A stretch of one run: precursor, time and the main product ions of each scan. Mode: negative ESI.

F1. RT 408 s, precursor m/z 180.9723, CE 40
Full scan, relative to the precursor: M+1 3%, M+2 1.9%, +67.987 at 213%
# mass/charge,Intensity
166.027,2
112.984,100
101.023,3
89.023,3
71.013,3
68.995,3
59.013,3

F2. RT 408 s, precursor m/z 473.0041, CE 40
# mass/charge,Intensity
462.261,11
452.994,54
433.002,52
412.997,44
392.992,37
392.931,17
384.996,12
372.998,11
364.986,21
348.993,16
328.987,24
326.991,22
324.991,13
300.981,17
296.998,15
288.993,19
276.993,12
216.798,100
140.997,13
128.120,10
92.995,14
80.971,10

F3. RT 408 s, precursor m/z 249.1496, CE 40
# mass/charge,Intensity
249.149,5
228.989,4
180.972,4
112.984,100

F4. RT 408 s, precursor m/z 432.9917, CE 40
# mass/charge,Intensity
413.001,97
392.990,100
373.000,91
364.990,41
352.993,84
333.000,46
328.987,26
326.993,28
324.995,33
312.991,29
306.984,31
302.990,21
301.003,56
297.000,21
284.979,41
276.995,42
266.989,25
264.992,25
256.986,21
240.992,33
228.991,26
92.996,20

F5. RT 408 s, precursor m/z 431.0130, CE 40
# mass/charge,Intensity
410.998,53
390.995,52
370.991,39
350.994,34
342.993,8
340.987,12
330.986,21
322.995,10
314.991,14
302.989,17
300.990,30
282.999,14
264.991,13
252.990,8
240.991,9
228.992,10
226.993,8
226.967,27
213.954,100
158.977,34
140.996,8
130.983,13

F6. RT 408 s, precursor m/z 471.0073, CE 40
# mass/charge,Intensity
471.007,100
451.002,40
430.990,40
411.002,30
390.996,34
390.937,8
371.009,9
364.989,20
350.990,13
342.987,15
314.989,18
300.989,36
295.001,12
293.811,10
265.950,8
214.962,60
214.935,49
137.138,9
112.985,12

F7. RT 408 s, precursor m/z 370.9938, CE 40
# mass/charge,Intensity
370.999,100
350.996,46
330.989,35
322.995,8
310.998,13
304.983,21
302.985,35
301.005,11
300.970,8
290.993,16
283.003,13
271.003,12
264.993,13
262.997,9
244.987,8
223.031,11
214.994,9
214.757,55
174.957,9
166.926,17
138.929,7
92.995,8

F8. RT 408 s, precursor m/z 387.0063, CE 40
# mass/charge,Intensity
366.992,100
346.991,90
341.112,14
338.994,18
326.994,80
318.986,28
307.003,34
306.990,36
300.991,31
298.997,15
290.990,31
278.986,15
276.992,19
259.001,18
254.989,16
252.992,21
250.995,14
240.991,26
239.026,25
214.767,31
114.990,25
112.985,56

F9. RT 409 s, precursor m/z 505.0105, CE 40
# mass/charge,Intensity
485.016,64
465.342,19
465.001,24
444.998,50
425.006,51
404.982,44
376.993,31
374.995,18
360.998,26
340.989,53
279.234,22
232.917,20
216.810,100
216.783,54
174.957,39
164.929,51
164.914,17
159.007,17
146.962,22
136.932,18

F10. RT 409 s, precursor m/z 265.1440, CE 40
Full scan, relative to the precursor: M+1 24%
# mass/charge,Intensity
245.013,3
244.988,38
224.997,9
221.154,100
221.119,3
217.123,3
216.989,45
216.230,17
214.995,4
204.992,4
203.146,3
197.156,4
197.004,6
194.990,3
178.992,19
176.998,4
166.993,2
128.996,4
116.996,3
112.986,7
96.959,72
59.013,7

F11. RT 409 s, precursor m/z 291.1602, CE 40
# mass/charge,Intensity
291.164,100
271.009,8
270.984,8
263.165,69
250.993,15
245.157,5
242.990,4
240.993,6
235.170,10
230.991,5
223.002,6
219.175,10
213.974,22
205.162,6
204.989,11
202.992,8
166.994,4
162.106,4
160.090,6
154.995,5
112.984,9
92.995,4

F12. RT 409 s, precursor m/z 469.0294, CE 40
# mass/charge,Intensity
448.998,55
428.996,44
428.926,8
409.001,38
388.997,34
380.988,9
378.984,11
368.989,17
340.989,25
338.990,11
325.014,10
302.988,16
301.007,17
266.988,11
264.991,11
248.965,12
215.070,100
204.990,8
130.108,9
112.985,18
100.090,9

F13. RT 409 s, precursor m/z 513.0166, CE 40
# mass/charge,Intensity
493.001,63
473.019,35
452.999,83
432.995,47
424.431,23
412.995,29
410.992,22
392.998,29
364.993,27
329.762,22
324.998,31
308.918,29
301.002,100
288.991,29
242.990,24
240.932,41
112.986,92
104.954,82

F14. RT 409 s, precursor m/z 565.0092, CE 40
# mass/charge,Intensity
545.014,24
484.999,32
300.985,100
292.988,24
279.084,23
272.157,22
157.012,32
112.985,31
89.024,39
71.920,20
63.955,19

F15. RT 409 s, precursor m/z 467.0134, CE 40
# mass/charge,Intensity
446.991,100
426.998,80
406.997,62
386.989,37
376.999,16
366.995,29
358.997,35
340.988,26
338.990,50
302.988,24
300.981,54
290.989,22
170.060,17
166.816,16
96.959,30

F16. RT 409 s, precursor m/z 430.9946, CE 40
# mass/charge,Intensity
431.001,100
410.997,46
390.995,57
370.999,42
350.987,37
342.986,11
340.986,14
330.984,10
324.994,8
314.991,15
302.992,17
300.980,10
282.999,9
276.993,9
264.991,10
226.967,29
216.991,8
215.260,26
158.978,48
130.984,19
114.988,10
112.986,9

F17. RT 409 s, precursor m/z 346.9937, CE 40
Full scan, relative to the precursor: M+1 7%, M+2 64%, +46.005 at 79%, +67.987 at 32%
# mass/charge,Intensity
326.995,89
318.986,6
306.988,100
300.981,23
298.996,16
286.999,16
280.985,14
278.991,48
276.993,10
266.990,10
261.001,7
259.001,11
240.989,35
238.996,16
230.989,11
228.991,9
190.994,9
168.179,7
158.965,5
116.996,11

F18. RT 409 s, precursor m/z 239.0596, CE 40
# mass/charge,Intensity
239.062,3
223.028,100
222.993,3
219.005,2
218.986,8
213.804,5
213.778,12
198.984,2
195.141,3
190.992,6
178.994,3
170.989,2
149.010,3
140.996,2
112.985,3
102.956,41
91.021,9
74.990,5

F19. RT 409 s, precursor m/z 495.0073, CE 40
# mass/charge,Intensity
495.001,90
475.009,49
454.999,36
435.003,44
414.990,34
394.994,14
374.994,33
326.991,21
314.998,10
300.982,34
290.952,46
277.005,13
271.002,13
222.963,21
214.818,45
214.792,100
154.974,18
112.985,60
86.986,14

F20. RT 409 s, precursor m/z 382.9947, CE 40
# mass/charge,Intensity
383.000,100
362.999,44
342.991,28
334.995,9
322.999,23
316.989,12
315.255,36
314.986,33
302.992,21
301.009,13
300.968,10
283.001,11
276.993,11
266.986,20
264.991,9
254.989,8
226.995,8
216.990,8
178.964,23
178.950,19
150.955,8
110.974,44

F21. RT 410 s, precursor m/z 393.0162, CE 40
# mass/charge,Intensity
372.996,88
352.993,100
332.996,67
326.992,21
324.995,22
312.997,50
306.986,22
304.991,26
302.989,22
300.983,15
292.987,21
285.000,26
278.989,20
276.990,11
266.990,46
264.993,37
256.986,12
240.992,19
228.990,11
192.991,15
143.108,16
116.996,11

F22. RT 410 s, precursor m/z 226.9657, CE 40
# mass/charge,Intensity
207.006,5
206.990,22
199.000,4
187.020,3
187.002,7
181.073,6
179.009,3
178.992,24
172.949,3
166.994,5
162.998,13
158.978,100
142.991,14
140.996,11
130.983,84
128.996,6
114.987,19
102.988,14
95.060,3
92.995,7
86.993,11
70.998,5

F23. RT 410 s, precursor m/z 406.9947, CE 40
# mass/charge,Intensity
387.001,74
366.995,77
346.996,45
340.986,12
338.992,23
326.994,50
322.996,13
318.985,28
316.990,15
307.004,12
300.996,41
290.991,37
290.957,10
286.994,10
280.986,10
252.992,11
250.995,13
240.991,17
214.796,17
214.771,100
186.124,10
92.927,11

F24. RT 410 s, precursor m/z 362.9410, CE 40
# mass/charge,Intensity
342.996,43
322.998,39
322.947,8
317.180,11
314.992,18
302.992,43
300.986,24
295.193,8
283.004,12
274.996,10
266.988,8
262.994,8
256.987,10
254.990,6
248.212,6
228.992,15
226.991,6
226.966,46
178.993,7
158.978,100
130.982,47
114.989,19

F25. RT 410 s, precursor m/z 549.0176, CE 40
# mass/charge,Intensity
549.023,100
529.016,42
509.004,31
468.995,30
448.997,23
425.015,29
382.997,25
364.987,33
301.039,18
300.983,45
276.994,19
216.991,23
112.986,18

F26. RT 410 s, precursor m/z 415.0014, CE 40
# mass/charge,Intensity
414.997,100
394.995,43
374.997,41
369.080,6
354.990,24
346.997,17
334.994,8
328.987,21
326.992,19
314.993,16
300.988,23
290.989,6
288.992,8
278.987,11
278.918,11
276.992,9
271.003,6
266.988,10
240.991,10
238.994,10
202.994,6
92.995,7

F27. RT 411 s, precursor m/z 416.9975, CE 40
# mass/charge,Intensity
417.002,100
397.001,53
376.994,66
371.197,32
356.990,45
349.213,10
336.997,21
328.991,21
326.993,10
316.986,7
313.243,19
308.998,12
300.972,11
290.985,36
288.993,17
269.007,8
252.992,8
240.991,8
216.991,9
214.995,7
177.093,8
102.956,27

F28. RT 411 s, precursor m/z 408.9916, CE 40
# mass/charge,Intensity
388.994,63
368.988,59
360.991,10
348.998,29
340.990,36
338.992,10
328.998,12
322.995,9
321.000,20
308.997,8
302.987,40
300.991,54
290.988,17
272.999,9
271.002,8
252.992,21
216.991,13
214.138,100
214.113,18
152.997,11
92.995,13
68.995,8

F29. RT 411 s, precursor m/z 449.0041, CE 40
# mass/charge,Intensity
449.005,100
429.003,44
408.997,32
388.994,42
368.988,29
348.997,15
340.991,24
338.994,8
321.000,14
302.989,20
300.983,15
292.988,7
290.989,10
266.991,12
252.990,11
240.992,9
176.962,9
174.957,16
113.116,7

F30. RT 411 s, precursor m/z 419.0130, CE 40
# mass/charge,Intensity
399.000,100
378.992,100
373.198,15
359.000,74
352.991,17
350.991,21
338.995,68
330.988,25
328.989,16
318.989,42
302.989,32
300.985,61
298.999,14
290.990,44
288.991,15
264.993,14
252.989,16
228.991,14
216.991,15
178.994,14
104.954,23
92.995,18

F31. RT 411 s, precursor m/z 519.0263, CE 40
# mass/charge,Intensity
499.008,31
478.999,14
459.006,23
438.987,11
398.996,10
379.003,13
375.005,10
355.005,11
353.002,10
328.992,10
322.999,9
314.989,14
300.988,41
214.910,100
214.885,25
178.966,13
178.949,12
110.976,35

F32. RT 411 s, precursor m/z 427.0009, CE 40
# mass/charge,Intensity
426.999,100
406.988,47
386.999,40
366.991,29
358.995,10
346.997,23
340.989,22
338.992,21
326.989,14
322.999,8
318.984,13
309.988,9
301.012,11
300.973,11
290.991,24
290.953,14
252.991,9
222.960,31
213.899,38
213.873,60
154.973,13
112.984,46

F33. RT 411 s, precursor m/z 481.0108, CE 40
# mass/charge,Intensity
481.004,77
461.011,33
440.999,27
420.999,29
400.994,18
380.993,8
370.766,8
364.985,8
360.995,10
352.986,10
332.995,8
326.988,8
314.992,11
301.013,15
300.972,17
290.990,12
255.236,24
215.026,100
190.041,8
168.991,12
153.910,9
116.995,8

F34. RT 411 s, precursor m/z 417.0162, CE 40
# mass/charge,Intensity
396.991,79
376.994,100
371.200,30
356.988,63
349.211,16
336.996,31
331.000,10
328.990,29
326.991,17
316.986,22
313.242,19
308.998,17
302.988,11
301.008,36
290.991,55
288.994,31
252.990,15
240.990,17
213.751,95
162.070,14
102.956,43
92.995,12

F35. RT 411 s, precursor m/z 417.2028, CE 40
# mass/charge,Intensity
417.203,50
397.000,99
376.995,100
371.201,36
356.989,95
349.216,16
336.997,43
328.989,39
326.989,22
316.986,19
313.242,35
309.000,24
300.985,22
290.986,73
288.994,41
269.007,14
252.991,17
248.999,16
240.992,28
228.992,15
178.994,12
102.956,49

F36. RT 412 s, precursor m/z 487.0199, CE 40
# mass/charge,Intensity
467.009,58
446.993,37
426.999,60
406.993,41
386.993,26
366.985,21
363.843,15
338.990,22
322.995,27
302.988,21
300.981,43
290.992,20
288.991,18
254.049,19
224.998,15
214.837,87
214.810,100

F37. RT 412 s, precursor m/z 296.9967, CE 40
# mass/charge,Intensity
297.001,100
279.199,4
276.989,31
268.985,3
264.987,4
256.988,32
248.995,18
240.992,3
236.998,3
229.183,8
228.988,29
228.965,3
226.995,3
216.993,3
215.194,23
190.994,7
178.993,3
160.975,10
149.009,9
140.995,4
116.996,3
92.927,4

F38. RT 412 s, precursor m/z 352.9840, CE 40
# mass/charge,Intensity
332.986,26
312.996,12
304.989,7
302.991,4
300.988,15
292.990,11
285.211,5
285.126,53
284.999,4
284.936,3
282.985,3
266.986,25
264.989,12
254.986,4
216.989,10
216.944,8
191.073,5
161.025,7
148.957,15
120.962,5
96.959,5
78.958,100

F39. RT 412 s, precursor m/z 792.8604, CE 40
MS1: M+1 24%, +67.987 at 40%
# mass/charge,Intensity
637.164,10
407.763,10
333.284,11
300.981,41
268.835,14
213.910,100
213.883,72
117.087,12

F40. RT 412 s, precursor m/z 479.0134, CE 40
# mass/charge,Intensity
458.998,79
449.815,17
439.000,91
425.452,17
418.988,46
398.993,43
392.983,18
378.988,23
371.847,18
352.987,32
350.992,30
338.993,17
322.996,21
302.989,28
301.011,35
300.973,31
233.243,15
233.006,18
213.754,100
114.968,15
54.058,14

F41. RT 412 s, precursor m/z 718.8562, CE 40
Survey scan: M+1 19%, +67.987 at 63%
# mass/charge,Intensity
603.307,39
300.976,100
225.901,36
118.836,32
102.950,32
102.044,35

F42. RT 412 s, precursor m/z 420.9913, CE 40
# mass/charge,Intensity
400.998,60
380.989,48
361.003,36
353.120,27
352.990,34
340.992,44
332.999,20
320.999,21
314.990,25
312.993,11
302.990,15
300.988,21
292.988,19
285.130,22
284.936,37
266.987,15
264.992,24
216.946,42
148.956,100
120.962,15
108.991,13
78.958,59

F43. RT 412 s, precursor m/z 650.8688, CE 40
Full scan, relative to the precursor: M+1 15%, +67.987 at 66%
# mass/charge,Intensity
300.996,46
214.143,100
214.116,66
80.924,9
60.905,10

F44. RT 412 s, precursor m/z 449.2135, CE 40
# mass/charge,Intensity
428.998,39
408.989,39
388.994,35
381.226,98
380.993,7
368.987,30
360.995,7
348.995,10
345.013,7
340.990,18
321.001,8
313.238,100
302.991,16
300.993,34
290.990,11
264.990,12
214.041,77
214.016,13
176.960,9
174.957,9
146.962,9
112.985,73

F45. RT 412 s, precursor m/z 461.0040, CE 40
# mass/charge,Intensity
461.008,100
440.992,48
421.004,31
400.995,47
380.987,19
373.002,10
360.998,9
352.986,18
335.000,10
314.992,22
312.993,16
300.987,35
264.992,10
214.256,43
92.996,10

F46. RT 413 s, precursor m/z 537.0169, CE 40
# mass/charge,Intensity
517.007,35
497.013,50
477.004,90
392.997,49
372.996,50
352.985,45
301.024,35
300.982,42
241.997,29
212.783,27
174.039,34
152.997,41
112.986,100
96.960,43

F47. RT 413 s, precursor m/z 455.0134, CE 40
# mass/charge,Intensity
434.996,58
414.995,60
394.997,38
387.264,11
374.995,30
354.982,18
331.001,12
328.989,23
326.993,34
300.986,28
290.990,16
288.993,16
264.993,11
248.962,10
214.922,100
214.259,11
190.778,9
158.960,8
137.068,8
114.990,14
112.986,38
68.995,7

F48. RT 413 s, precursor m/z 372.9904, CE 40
# mass/charge,Intensity
372.993,100
358.996,9
357.013,62
352.993,58
332.988,45
312.995,25
304.989,13
304.914,35
302.991,11
300.982,16
292.989,17
286.996,15
284.999,12
266.986,54
264.988,22
228.993,12
225.006,29
216.989,24
214.197,61
208.976,18
174.955,36
146.960,24

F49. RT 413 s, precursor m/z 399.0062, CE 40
# mass/charge,Intensity
399.001,100
378.998,46
358.991,41
348.993,6
338.994,38
331.254,8
330.984,8
328.991,7
318.988,28
309.989,7
302.988,8
300.980,13
298.997,6
290.986,36
288.993,9
273.000,6
271.004,15
266.988,7
262.996,12
252.994,15
240.991,7
178.992,6

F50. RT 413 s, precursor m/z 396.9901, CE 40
# mass/charge,Intensity
376.993,95
356.987,87
351.184,100
349.170,57
336.997,36
329.237,11
328.990,30
326.990,10
316.987,20
311.190,10
301.002,18
296.998,11
290.985,73
288.990,40
278.989,10
240.992,27
228.991,11
216.992,11
216.806,70
199.135,17
192.930,13
146.923,13

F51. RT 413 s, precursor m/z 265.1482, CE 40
# mass/charge,Intensity
265.148,100
245.011,2
244.987,30
242.832,2
225.000,5
221.154,11
216.989,33
216.804,5
216.767,2
214.994,3
204.992,3
197.004,5
194.990,2
178.992,17
176.998,4
166.995,3
128.995,2
116.995,2
112.985,7
96.959,69
90.111,2
78.038,1

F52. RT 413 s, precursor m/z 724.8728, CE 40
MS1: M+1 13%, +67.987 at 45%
# mass/charge,Intensity
300.998,100
118.015,22
112.985,36
90.987,25
90.052,29
62.991,27

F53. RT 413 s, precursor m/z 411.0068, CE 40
# mass/charge,Intensity
390.988,100
370.998,46
350.994,75
343.253,17
340.987,10
330.989,41
322.994,21
304.986,19
302.985,51
301.009,17
283.000,11
275.009,9
264.994,26
242.990,13
192.991,10
178.993,10
112.985,10
90.095,8
68.995,17

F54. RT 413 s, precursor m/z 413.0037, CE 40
# mass/charge,Intensity
413.003,100
392.996,37
372.993,32
369.178,8
364.988,11
352.993,35
332.998,23
326.988,7
324.994,15
312.997,15
306.983,10
302.987,7
300.981,18
292.990,6
276.994,11
266.987,8
264.991,12
240.992,9
228.992,12
216.991,11
214.166,77
180.991,5

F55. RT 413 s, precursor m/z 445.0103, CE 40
# mass/charge,Intensity
425.003,58
404.994,51
384.997,35
377.193,15
376.986,12
364.993,46
344.996,16
340.985,12
324.994,14
316.987,13
300.987,34
290.988,23
288.992,15
240.992,12
240.931,19
215.060,100
215.034,23
204.994,11
152.996,11
112.985,29
110.976,17
104.954,36

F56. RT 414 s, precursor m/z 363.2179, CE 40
# mass/charge,Intensity
363.218,100
342.996,22
322.995,23
314.987,12
302.992,25
300.980,7
295.194,4
283.002,8
278.989,5
274.996,4
272.999,4
266.987,5
262.995,7
256.986,5
252.991,4
247.001,4
228.991,7
226.966,26
172.039,6
158.978,59
130.983,32
114.989,10

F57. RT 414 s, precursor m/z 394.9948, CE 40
# mass/charge,Intensity
374.998,69
354.996,63
334.992,37
328.988,19
326.991,31
314.992,40
309.103,17
306.985,14
295.002,13
288.991,13
286.996,13
278.986,14
264.992,13
259.002,13
240.992,18
238.995,16
217.261,47
190.994,14
190.928,100
174.957,14
146.937,81
102.948,67

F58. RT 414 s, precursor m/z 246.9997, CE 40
# mass/charge,Intensity
247.000,100
226.993,48
213.815,27
213.789,19
207.007,5
206.987,27
198.999,25
180.990,6
179.143,15
178.992,36
178.963,4
178.948,22
176.996,6
153.184,3
150.953,17
140.995,12
130.992,8
128.995,3
122.958,4
116.995,3
110.975,22
63.014,2

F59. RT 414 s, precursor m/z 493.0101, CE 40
# mass/charge,Intensity
493.008,84
473.003,47
453.002,30
433.004,30
412.994,15
392.986,13
364.994,12
337.007,9
300.985,41
288.940,18
266.989,9
214.036,44
214.010,100
200.872,12
174.956,11
146.962,10
112.985,16

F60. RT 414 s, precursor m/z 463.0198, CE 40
# mass/charge,Intensity
442.997,79
422.991,78
402.990,75
383.000,48
362.993,38
326.991,21
314.990,24
301.001,28
290.987,23
264.993,21
214.038,46
214.000,100
213.962,23
190.930,40
182.178,16
154.993,16
152.997,32
146.940,52
102.949,42
92.996,16

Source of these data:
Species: Triticum aestivum
Instrument: Thermo Q Exactive HF-X Orbitrap
Extract: 80% methanol
Method: negative polarity, C18
Strain: Zhengmai 7698
Material: grain
Sample: cultivar: ZM7698; sample source: wheat grains
Title: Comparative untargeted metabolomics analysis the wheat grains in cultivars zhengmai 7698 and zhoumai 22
